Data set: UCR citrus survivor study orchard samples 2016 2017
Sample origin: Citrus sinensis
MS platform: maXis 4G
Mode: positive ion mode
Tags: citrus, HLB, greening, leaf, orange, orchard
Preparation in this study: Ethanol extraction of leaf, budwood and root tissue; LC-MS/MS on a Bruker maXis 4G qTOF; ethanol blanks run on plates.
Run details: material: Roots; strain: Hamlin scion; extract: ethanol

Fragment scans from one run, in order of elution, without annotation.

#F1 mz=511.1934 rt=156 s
# m/z | Int.
120.082 | 5
162.139 | 4
251.069 | 10
265.097 | 3
281.068 | 4
281.113 | 3
299.086 | 7
300.085 | 4
335.088 | 6
366.173 | 4
415.164 | 3
464.976 | 4
494.219 | 4
511.194 | 100

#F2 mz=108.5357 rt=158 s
# m/z | Int.
87.004 | 100
96.009 | 16
100.021 | 25

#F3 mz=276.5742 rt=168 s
# m/z | Int.
119.050 | 20
143.000 | 18
147.045 | 51
175.040 | 73
203.024 | 46
203.070 | 38
207.064 | 100
221.033 | 20
222.048 | 28
223.048 | 22
234.954 | 59
252.966 | 22
256.059 | 49
265.061 | 18

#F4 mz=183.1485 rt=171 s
# m/z | Int.
113.966 | 23
133.982 | 16
136.969 | 10
141.956 | 13
142.987 | 9
150.031 | 10
156.140 | 100
159.039 | 12
159.966 | 16
164.040 | 11
168.043 | 9
170.040 | 37
179.048 | 9
183.151 | 81

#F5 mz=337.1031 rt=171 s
# m/z | Int.
85.029 | 8
137.947 | 11
175.039 | 9
189.071 | 8
195.058 | 8
219.014 | 10
246.998 | 10
272.059 | 9
277.151 | 10
278.102 | 9
290.099 | 8
306.150 | 10
312.931 | 8
337.105 | 100

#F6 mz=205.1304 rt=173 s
# m/z | Int.
99.075 | 6
119.084 | 7
142.093 | 7
150.024 | 9
175.034 | 7
178.127 | 8
182.046 | 10
182.977 | 10
184.968 | 5
187.061 | 10
193.057 | 10
193.092 | 19
197.133 | 8
205.133 | 100

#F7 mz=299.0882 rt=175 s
# m/z | Int.
158.925 | 11
158.963 | 14
163.038 | 16
185.987 | 14
200.044 | 13
202.070 | 14
225.058 | 13
230.926 | 11
231.101 | 15
237.026 | 15
240.188 | 13
256.170 | 12
282.144 | 11
299.087 | 100

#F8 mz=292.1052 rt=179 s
# m/z | Int.
85.028 | 13
157.073 | 54
159.040 | 13
213.056 | 12
221.042 | 23
233.902 | 12
240.063 | 12
251.066 | 52
252.070 | 13
271.092 | 16
274.070 | 13
280.088 | 23
290.242 | 12
292.107 | 100

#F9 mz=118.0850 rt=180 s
# m/z | Int.
116.907 | 4
118.038 | 9
118.085 | 100
118.121 | 15

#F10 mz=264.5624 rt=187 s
# m/z | Int.
98.976 | 15
105.033 | 100
112.992 | 11
116.989 | 11
158.995 | 29
173.011 | 27
177.001 | 36
184.978 | 11
191.020 | 20
219.020 | 17
224.105 | 66
244.997 | 33
252.051 | 10
263.002 | 27

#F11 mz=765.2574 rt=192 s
# m/z | Int.
421.201 | 8
439.213 | 11
457.229 | 7
483.205 | 19
493.153 | 10
501.216 | 12
511.167 | 11
519.221 | 6
581.181 | 7
701.216 | 100
702.216 | 35
703.215 | 9
719.224 | 11
724.229 | 7

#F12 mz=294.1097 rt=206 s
# m/z | Int.
147.041 | 11
175.036 | 17
229.091 | 11
231.021 | 13
241.089 | 12
251.066 | 28
251.098 | 12
272.944 | 16
273.075 | 24
276.080 | 13
281.082 | 11
281.278 | 15
282.097 | 11
294.114 | 100

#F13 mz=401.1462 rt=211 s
# m/z | Int.
181.089 | 6
191.022 | 6
195.076 | 5
212.068 | 100
213.068 | 11
230.081 | 21
241.092 | 6
245.015 | 6
269.918 | 5
318.994 | 6
319.135 | 5
379.051 | 5
379.197 | 7
391.652 | 6

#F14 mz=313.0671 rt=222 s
# m/z | Int.
121.104 | 9
126.972 | 7
149.058 | 34
157.003 | 7
194.077 | 7
211.150 | 9
217.100 | 8
234.153 | 8
254.917 | 9
266.885 | 7
288.765 | 9
294.921 | 15
311.137 | 8
313.072 | 100

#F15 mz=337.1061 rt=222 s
# m/z | Int.
128.064 | 6
217.093 | 8
219.011 | 7
245.084 | 9
271.100 | 7
273.079 | 10
291.046 | 8
291.083 | 10
292.074 | 6
296.911 | 6
305.077 | 6
312.928 | 13
315.134 | 7
337.105 | 100

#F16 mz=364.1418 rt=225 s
# m/z | Int.
98.973 | 42
195.018 | 48
209.086 | 46
229.098 | 56
238.099 | 58
241.100 | 78
250.102 | 67
259.106 | 86
263.094 | 82
272.097 | 100
280.116 | 61
289.119 | 57
302.108 | 61
332.121 | 43

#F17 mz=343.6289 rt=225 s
# m/z | Int.
158.013 | 46
216.112 | 42
229.099 | 47
234.861 | 44
238.105 | 79
241.099 | 62
250.106 | 46
256.103 | 59
259.111 | 100
263.089 | 90
268.113 | 42
271.120 | 47
272.092 | 88
289.119 | 48

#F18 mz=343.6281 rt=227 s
# m/z | Int.
211.061 | 56
228.054 | 79
229.102 | 57
258.038 | 84
267.190 | 62
269.893 | 72
272.056 | 62
289.124 | 64
312.071 | 56
316.084 | 100
319.043 | 79
329.088 | 66
339.046 | 62
339.250 | 77

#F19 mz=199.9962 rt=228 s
# m/z | Int.
84.960 | 9
134.940 | 13
143.089 | 11
152.007 | 15
165.080 | 9
174.976 | 18
175.967 | 12
176.014 | 15
176.973 | 20
185.038 | 13
194.047 | 11
194.918 | 10
194.992 | 16
199.997 | 100

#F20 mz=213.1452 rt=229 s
# m/z | Int.
125.984 | 22
126.070 | 11
143.995 | 11
151.967 | 10
152.028 | 11
153.017 | 9
157.057 | 9
162.001 | 9
162.027 | 10
167.018 | 9
172.965 | 10
194.104 | 9
211.050 | 9
213.144 | 100

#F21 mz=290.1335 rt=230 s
# m/z | Int.
130.062 | 45
142.059 | 20
203.069 | 71
229.082 | 64
233.104 | 31
234.032 | 19
245.079 | 100
246.086 | 41
251.068 | 34
253.101 | 22
259.050 | 22
263.083 | 29
274.068 | 30
288.089 | 26

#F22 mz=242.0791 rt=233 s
# m/z | Int.
131.049 | 100
133.042 | 49
138.003 | 48
143.046 | 48
159.045 | 51
184.049 | 46
187.043 | 98
189.055 | 51
198.067 | 62
201.052 | 90
201.073 | 72
201.777 | 48
212.921 | 51
219.080 | 59

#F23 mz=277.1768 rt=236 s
# m/z | Int.
106.073 | 11
192.067 | 9
198.955 | 8
215.070 | 8
216.965 | 9
228.084 | 7
234.949 | 26
235.948 | 9
236.931 | 7
243.100 | 30
252.960 | 18
253.089 | 8
261.112 | 8
277.178 | 100

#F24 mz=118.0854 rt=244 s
# m/z | Int.
96.994 | 7
118.085 | 100

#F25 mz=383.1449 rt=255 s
# m/z | Int.
163.157 | 9
201.053 | 9
207.100 | 10
229.082 | 10
293.875 | 9
313.079 | 10
320.883 | 9
325.121 | 14
341.091 | 10
349.887 | 9
351.113 | 10
373.159 | 9
379.083 | 17
383.145 | 100

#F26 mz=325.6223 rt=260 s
# m/z | Int.
134.014 | 30
164.149 | 23
183.070 | 22
203.036 | 29
216.095 | 42
225.079 | 22
227.071 | 23
238.084 | 45
239.068 | 27
271.097 | 34
282.093 | 27
284.095 | 25
291.101 | 100
297.110 | 49

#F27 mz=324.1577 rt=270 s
# m/z | Int.
95.047 | 7
105.032 | 100
106.030 | 7
113.013 | 6
132.085 | 8
202.124 | 18
224.854 | 6
239.070 | 8
243.100 | 9
271.107 | 9
281.075 | 10
282.092 | 8
285.113 | 6
324.155 | 91

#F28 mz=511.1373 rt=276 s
# m/z | Int.
189.098 | 10
235.886 | 12
245.084 | 12
251.066 | 13
265.090 | 12
267.061 | 100
267.110 | 10
281.075 | 18
282.036 | 11
282.083 | 10
285.074 | 26
299.091 | 14
509.232 | 12
511.143 | 38

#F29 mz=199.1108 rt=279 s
# m/z | Int.
113.945 | 8
145.066 | 8
156.957 | 7
157.062 | 21
158.003 | 14
158.068 | 12
168.080 | 7
171.081 | 8
174.972 | 47
176.977 | 8
183.080 | 8
184.085 | 18
192.981 | 8
199.109 | 100

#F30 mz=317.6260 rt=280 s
# m/z | Int.
155.057 | 21
195.066 | 12
197.089 | 14
216.109 | 12
229.101 | 34
238.105 | 19
243.097 | 24
252.103 | 45
259.092 | 14
265.092 | 12
274.104 | 29
283.102 | 100
284.106 | 13
295.115 | 17
